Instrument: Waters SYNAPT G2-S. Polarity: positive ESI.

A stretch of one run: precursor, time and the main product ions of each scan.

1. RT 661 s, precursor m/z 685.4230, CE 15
- dominant (> 50 %): 675.0823, 685.4277
- major (15–50 %): 470.2791, 526.5828, 614.3763, 631.2059, 662.8141, 665.2533, 670.8127, 670.8251, 675.2623, 677.2593, 678.5757, 678.6404

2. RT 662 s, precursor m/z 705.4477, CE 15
- dominant (> 50 %): 559.0089, 632.7281, 667.8262, 685.1058, 690.8733, 692.4214, 692.9042, 693.1013, 698.6904, 699.6864
- major (15–50 %): 629.2719, 667.4363, 677.9307, 691.6423

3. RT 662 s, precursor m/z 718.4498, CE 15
- dominant (> 50 %): 587.3461, 604.3815, 609.0266, 669.3860, 689.5529, 691.7757, 692.0916, 697.0986, 697.5183, 706.0977, 707.1060, 709.0194, 716.6231, 718.4578

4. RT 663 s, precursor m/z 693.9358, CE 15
- dominant (> 50 %): 399.2393, 416.7769, 457.0270, 540.8867, 603.6710, 667.5834, 670.4147, 673.5713, 680.7557, 680.7757, 682.7647, 684.6090, 684.7710, 688.2161

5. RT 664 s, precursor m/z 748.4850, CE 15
- dominant (> 50 %): 201.1289, 445.2716, 451.9328, 666.9071, 695.4247, 723.4440, 725.0813, 730.4554, 735.2458, 735.2596, 738.2874, 741.4489, 743.7974, 745.2977

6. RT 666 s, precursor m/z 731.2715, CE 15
- dominant (> 50 %): 406.2380, 523.3325, 549.9973, 572.5485, 584.6531, 642.3948, 650.7265, 695.6722, 715.6021, 721.2292, 721.7717
- major (15–50 %): 591.9645, 674.2455, 710.9296

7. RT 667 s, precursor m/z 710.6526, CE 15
- dominant (> 50 %): 545.5812, 548.5885, 558.6870, 629.8651, 649.7482, 655.4144, 663.0786, 663.5818, 668.8203, 671.4205, 699.6033, 699.9336, 701.4431, 709.0952

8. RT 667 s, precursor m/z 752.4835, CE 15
- dominant (> 50 %): 752.4725
- major (15–50 %): 649.9528, 672.5897, 690.2579, 714.8427, 717.6387, 726.4348, 740.8730, 741.0739, 741.2515, 741.4751, 741.6590, 741.7006, 744.7328

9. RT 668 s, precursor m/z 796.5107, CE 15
- dominant (> 50 %): 796.5140
- major (15–50 %): 729.7128, 738.4492, 738.4705, 741.4739, 757.8765, 761.6863, 764.9747, 769.9697, 770.1906, 770.5735, 782.0790, 782.4995, 784.9791

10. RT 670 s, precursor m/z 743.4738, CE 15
- dominant (> 50 %): 382.2439, 440.0269, 539.6659, 680.3385, 700.0541, 706.4457, 714.1053, 726.5417, 728.6159, 729.8535, 730.0339, 731.9594, 732.0582, 735.2450

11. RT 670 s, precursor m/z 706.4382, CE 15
- dominant (> 50 %): 259.0764, 456.2841, 545.9406, 599.8841, 608.1241, 632.8875, 655.7601, 670.8620, 674.6261, 694.2324, 694.9224, 695.5970, 700.4288, 704.8599

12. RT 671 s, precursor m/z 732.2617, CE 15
- dominant (> 50 %): 732.2633
- major (15–50 %): 721.4525, 722.1078, 722.2883
- minor (4–15 %): 403.2479, 548.6653, 617.6331, 672.4203, 709.5847, 718.9590, 719.2848, 720.2635, 729.1172, 729.5361

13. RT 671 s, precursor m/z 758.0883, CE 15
- dominant (> 50 %): 184.0727
- minor (4–15 %): 59.0474, 86.0966, 124.9986, 576.9204, 652.9760, 655.9113, 716.4451, 724.6477, 733.5651, 733.6396, 743.6314, 743.8558, 745.0823

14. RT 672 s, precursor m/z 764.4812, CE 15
- dominant (> 50 %): 764.4725
- major (15–50 %): 556.0464, 645.5635, 670.4048, 727.9029, 732.6483, 741.2788, 745.5782, 747.1866, 751.2845, 753.0760, 754.1950, 758.8516, 762.6420

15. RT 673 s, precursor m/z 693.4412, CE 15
- dominant (> 50 %): 417.2396, 482.9171, 548.0910, 566.1464, 598.0394, 630.8830, 647.6026, 663.2385, 668.3398, 677.4033, 682.4299, 686.2792, 693.4338, 693.4453

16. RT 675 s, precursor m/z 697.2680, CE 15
- dominant (> 50 %): 697.2610
- major (15–50 %): 427.2631, 547.6793, 603.8648, 633.1559, 635.6336, 639.3945, 681.9164, 684.4223, 685.2230, 685.4377, 685.6317, 687.7573, 687.7800

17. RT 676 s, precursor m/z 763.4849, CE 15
- dominant (> 50 %): 589.5533, 651.4211, 653.2421, 735.6480, 743.4802, 747.4124, 749.1355, 749.8932, 751.2913, 752.8811, 761.8753
- major (15–50 %): 700.4417, 704.8082, 753.1365

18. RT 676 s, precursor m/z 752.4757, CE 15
- dominant (> 50 %): 752.4823
- major (15–50 %): 495.1267, 505.4913, 640.6812, 667.8995, 736.1085, 740.8695, 742.7963, 743.6366, 750.2917, 750.6483
- minor (4–15 %): 534.9991, 554.6611, 741.0582

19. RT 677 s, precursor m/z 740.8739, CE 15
- dominant (> 50 %): 740.8693
- major (15–50 %): 277.8384, 328.2212, 468.2921, 542.1528, 635.7304, 714.1135, 714.2875, 714.8542, 723.4488, 723.4673, 729.4715, 730.6476, 731.4552

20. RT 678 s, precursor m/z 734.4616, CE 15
- dominant (> 50 %): 487.7030, 539.3323, 586.0440, 603.7772, 652.5994, 681.8548, 687.2829, 701.2664, 707.8610, 711.9589, 714.2699, 722.2340, 724.5699, 725.9629

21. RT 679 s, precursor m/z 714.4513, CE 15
- dominant (> 50 %): 714.4536
- major (15–50 %): 478.5518, 489.8074, 549.3355, 687.4259, 694.7212, 701.6044, 702.3452, 702.6371, 707.7657, 712.6413
- minor (4–15 %): 540.3223, 700.0462, 702.2683

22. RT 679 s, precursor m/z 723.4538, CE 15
- dominant (> 50 %): 723.4573
- major (15–50 %): 607.1975, 714.2702, 721.8403
- minor (4–15 %): 406.9063, 454.1307, 489.9016, 629.6412, 694.9230, 697.0973, 699.1014, 706.8586, 714.1151, 714.4439

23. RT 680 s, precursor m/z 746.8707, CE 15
- dominant (> 50 %): 735.4584, 735.8039, 735.9571, 746.8623, 746.8769
- major (15–50 %): 71.0144, 89.0597, 548.6676, 674.4091, 695.3750, 719.1354, 732.4566, 736.4495, 738.2198

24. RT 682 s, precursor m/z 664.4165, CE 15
- dominant (> 50 %): 590.3945, 593.0682, 600.1127, 610.7620, 626.4021, 638.2086, 638.9842, 650.6498, 651.2909, 652.8969, 655.4194, 655.5726, 656.6299, 662.9162

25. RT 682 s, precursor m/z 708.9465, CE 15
- dominant (> 50 %): 411.4432, 599.6389, 670.8307, 691.6285, 696.8340, 708.9407
- major (15–50 %): 534.3241, 612.7466, 657.1605, 679.9272, 694.8367, 696.7751, 697.0889, 699.4240

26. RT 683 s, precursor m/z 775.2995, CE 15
- dominant (> 50 %): 717.0401, 721.2963, 732.4610, 736.3180, 742.7872, 752.7920, 756.0169, 758.5164, 761.0833, 761.4929, 762.8270, 762.9541
- major (15–50 %): 708.9395, 771.4545

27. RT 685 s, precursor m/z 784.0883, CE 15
- dominant (> 50 %): 184.0728
- major (15–50 %): 501.5617, 519.8571, 588.7021, 621.7057, 634.9189, 689.7669, 697.0795, 722.2780, 743.8639, 755.4854, 757.4462, 770.4861, 773.1454

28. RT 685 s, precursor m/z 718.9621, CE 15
- dominant (> 50 %): 133.0881, 374.2250, 391.7385, 414.7515, 490.2985, 496.8946, 519.3109, 534.3260, 690.9891, 693.0589, 694.4380, 705.8352, 709.3546, 711.6207

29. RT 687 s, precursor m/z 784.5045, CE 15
- dominant (> 50 %): 184.0721, 770.4922, 775.7607, 782.8282
- major (15–50 %): 592.6984, 654.7313, 665.0754, 694.4303, 704.4340, 732.3030, 760.0955, 762.6474, 770.4655, 784.5115

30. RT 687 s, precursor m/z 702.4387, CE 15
- dominant (> 50 %): 253.1431, 495.3008, 573.3666, 630.7218, 660.7383, 666.0730, 681.7862, 688.0266, 691.6130, 694.2829, 695.8339, 696.8490, 702.4333
- major (15–50 %): 443.2978

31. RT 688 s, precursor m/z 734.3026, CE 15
- dominant (> 50 %): 617.6435, 626.7914, 692.4290, 709.9375, 715.4207, 718.4528, 723.0998, 723.2715
- major (15–50 %): 466.2890, 594.9417, 703.9338, 706.6019, 720.8331, 723.9603

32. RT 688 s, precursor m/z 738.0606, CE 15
- dominant (> 50 %): 275.9262, 434.8510, 478.2961, 483.2766, 506.0659, 664.2050, 676.4587, 707.4482, 718.1656, 725.1760, 726.3829, 726.8535, 728.6171, 738.0678

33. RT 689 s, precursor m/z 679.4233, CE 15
- dominant (> 50 %): 416.2563, 543.3336, 549.6710, 625.0051, 631.0836, 663.0105, 666.9147, 668.6271, 677.7695, 679.4199
- major (15–50 %): 591.7854, 667.8248, 670.2460, 677.1055

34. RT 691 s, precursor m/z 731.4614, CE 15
- dominant (> 50 %): 382.9118, 402.2346, 516.8125, 585.6386, 611.2166, 701.4320, 705.7120, 709.1478, 717.4807, 720.7961, 721.2726, 723.4294
- major (15–50 %): 540.2310, 722.9260

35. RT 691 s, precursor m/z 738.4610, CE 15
- dominant (> 50 %): 738.4659
- major (15–50 %): 544.8439, 562.9595, 565.6007, 581.0720, 581.1550, 698.6874, 713.7293, 719.0714, 722.4182, 726.0610, 726.1169, 730.9454, 735.6661

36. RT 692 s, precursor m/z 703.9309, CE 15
- dominant (> 50 %): 684.1339, 690.2183, 694.5985, 703.9395
- major (15–50 %): 484.8259, 554.1725, 577.5154, 632.5833, 648.6871, 660.4031, 677.4155, 692.2236, 692.2583, 701.0322

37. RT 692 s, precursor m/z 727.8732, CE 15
- dominant (> 50 %): 689.5928, 706.3127, 714.4537
- major (15–50 %): 604.6995, 668.2385, 677.6227, 694.4268, 705.4834, 710.3902, 713.9432, 717.8554, 718.1657, 718.7659, 720.3246

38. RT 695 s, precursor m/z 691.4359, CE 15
- dominant (> 50 %): 127.9186, 669.2842
- major (15–50 %): 453.5248, 499.9089, 549.0139, 565.8453, 592.3561, 629.3912, 641.0964, 660.6729, 667.4088, 682.5729, 685.3811, 691.4423

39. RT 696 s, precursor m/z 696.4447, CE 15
- dominant (> 50 %): 694.8887, 696.4442
- major (15–50 %): 193.1315, 329.1897, 441.7757, 618.9597, 630.0428, 660.9283, 662.1417, 667.6130, 684.7584, 686.5691, 687.0970, 688.1302

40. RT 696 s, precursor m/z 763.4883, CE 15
- dominant (> 50 %): 449.8863, 479.7868, 534.1274, 586.6995, 720.2554, 721.7741, 723.0583, 726.2621, 738.6747, 752.6483, 753.6164, 759.4680
- major (15–50 %): 547.3386, 641.7897

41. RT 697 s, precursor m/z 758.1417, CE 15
- dominant (> 50 %): 184.0731
- major (15–50 %): 461.2814, 636.2471, 749.9854
- minor (4–15 %): 311.0338, 483.3020, 671.9196, 707.7220, 716.4455, 726.6465, 736.2770, 740.5709, 747.0702, 747.2767

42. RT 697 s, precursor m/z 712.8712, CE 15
- dominant (> 50 %): 614.7883, 641.7260, 649.8093, 688.4857, 688.8356, 699.4133, 700.8964, 701.9393, 703.7771, 704.1031
- major (15–50 %): 410.2497, 631.3901, 647.8903, 704.2797

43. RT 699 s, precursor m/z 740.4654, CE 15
- dominant (> 50 %): 740.4636
- major (15–50 %): 467.0428, 592.3629, 605.7569, 669.3864, 688.5626, 708.9767, 713.6000, 714.2938, 717.7296, 726.0654, 729.2880, 736.1171, 737.6772

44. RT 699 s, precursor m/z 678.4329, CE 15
- dominant (> 50 %): 307.6688, 403.2372, 409.9892, 465.5326, 570.3514, 572.8658, 601.1844, 614.8895, 639.7369, 647.3984, 653.0608, 659.9132, 666.4207, 676.9160

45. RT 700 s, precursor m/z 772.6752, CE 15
- dominant (> 50 %): 666.4086, 671.8054, 679.4200, 739.2334, 751.2195, 765.1025, 765.1482, 765.4731, 772.6701
- major (15–50 %): 454.2745, 661.0457, 673.6262, 742.4475, 755.0640

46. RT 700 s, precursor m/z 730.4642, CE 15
- dominant (> 50 %): 89.0610, 707.2999, 719.9944, 730.4625
- major (15–50 %): 489.6996, 508.5056, 571.9584, 637.2640, 690.1396, 706.6111, 709.1088, 721.2557, 721.7725, 723.7310

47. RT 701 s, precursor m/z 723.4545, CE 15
- dominant (> 50 %): 685.4282, 723.4542
- major (15–50 %): 685.4442
- minor (4–15 %): 422.0642, 464.2789, 516.0911, 651.4139, 665.4056, 674.5927, 675.7003, 694.4408, 700.4575, 706.2673, 712.4448

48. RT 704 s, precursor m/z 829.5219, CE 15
- dominant (> 50 %): 829.5247
- major (15–50 %): 331.0983
- minor (4–15 %): 497.0726, 500.3113, 522.4222, 575.3018, 745.1951, 801.1790, 817.1233
- trace (≤ 4 %): 586.6968, 626.0396, 793.6828, 816.7254, 819.4898

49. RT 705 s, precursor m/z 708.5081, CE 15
- dominant (> 50 %): 495.2627, 551.3267, 607.3872, 663.4488
- major (15–50 %): 383.1345, 439.2033, 496.2693, 552.3228, 608.3925, 664.4525
- minor (4–15 %): 383.1426, 497.2689, 551.3158, 708.5115

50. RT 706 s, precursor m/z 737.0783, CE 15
- dominant (> 50 %): 397.7257, 446.2763, 475.9459, 544.5930, 570.8544, 705.6801, 713.6395, 716.5976, 721.3259, 726.6281, 729.1067, 731.6999
- major (15–50 %): 647.5983, 650.1381

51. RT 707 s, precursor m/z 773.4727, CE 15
- dominant (> 50 %): 311.8615, 422.9161, 505.0564, 519.5621, 523.3328, 587.3612, 706.4297, 747.2749, 752.6094, 755.7967, 764.7955, 765.1387, 769.6159, 770.9477

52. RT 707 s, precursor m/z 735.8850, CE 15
- dominant (> 50 %): 497.0968, 640.1501, 645.7310, 670.4239, 716.4388, 723.7989, 724.1138, 726.2709, 726.6127
- major (15–50 %): 597.7725, 676.3986, 682.6149, 708.9995, 720.9503

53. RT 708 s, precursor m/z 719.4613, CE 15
- dominant (> 50 %): 539.7373, 589.1300, 623.3647, 654.8052, 670.2682, 670.6926, 686.9263, 688.5771, 708.6420, 709.2674
- major (15–50 %): 671.5644, 699.6495, 706.7668, 713.2958

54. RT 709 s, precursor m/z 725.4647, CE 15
- dominant (> 50 %): 434.2707, 630.5854, 659.4079, 685.4193, 685.4319, 725.4589
- major (15–50 %): 463.8539, 514.3098, 540.3377, 618.1414, 634.4373, 686.4330, 711.6473, 712.2606

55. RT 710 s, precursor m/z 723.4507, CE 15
- dominant (> 50 %): 75.9906, 662.5729, 691.9428, 716.7004
- major (15–50 %): 478.9591, 495.7874, 610.3914, 669.4115, 671.4002, 685.4376, 698.9470, 709.4303, 711.4432, 714.1408

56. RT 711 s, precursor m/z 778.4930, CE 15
- dominant (> 50 %): 133.0877, 449.7600, 511.8116, 597.4825, 646.4093, 702.0864, 721.4694, 735.9521, 750.6381, 760.8584, 767.4719, 770.1855, 770.3007, 778.4882

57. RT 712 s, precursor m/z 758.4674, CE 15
- dominant (> 50 %): 184.0737, 758.4727
- major (15–50 %): 486.5092, 602.0334, 703.6329, 721.2651, 736.4605, 741.2521
- minor (4–15 %): 366.9760, 591.7138, 683.4291, 714.7200, 721.6217, 733.8933

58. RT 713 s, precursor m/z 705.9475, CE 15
- dominant (> 50 %): 296.3627, 454.7844, 534.5748, 543.5312, 562.3484, 563.3428, 610.1253, 618.3871, 675.2706, 696.6841
- major (15–50 %): 453.7747, 558.5124, 655.9096, 672.8056

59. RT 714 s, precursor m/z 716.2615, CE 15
- dominant (> 50 %): 486.2945, 650.4047, 670.9016, 696.7549
- major (15–50 %): 465.2776, 500.7302, 546.2846, 623.1405, 625.3948, 668.9276, 688.6313, 693.1842, 702.0455, 707.5272

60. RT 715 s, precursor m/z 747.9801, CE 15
- dominant (> 50 %): 747.9703
- major (15–50 %): 456.2422, 459.9610, 495.9801, 512.6752, 552.3525, 635.7948, 662.7982, 672.7526, 699.6379, 722.4454, 732.4588, 736.3149, 743.5649
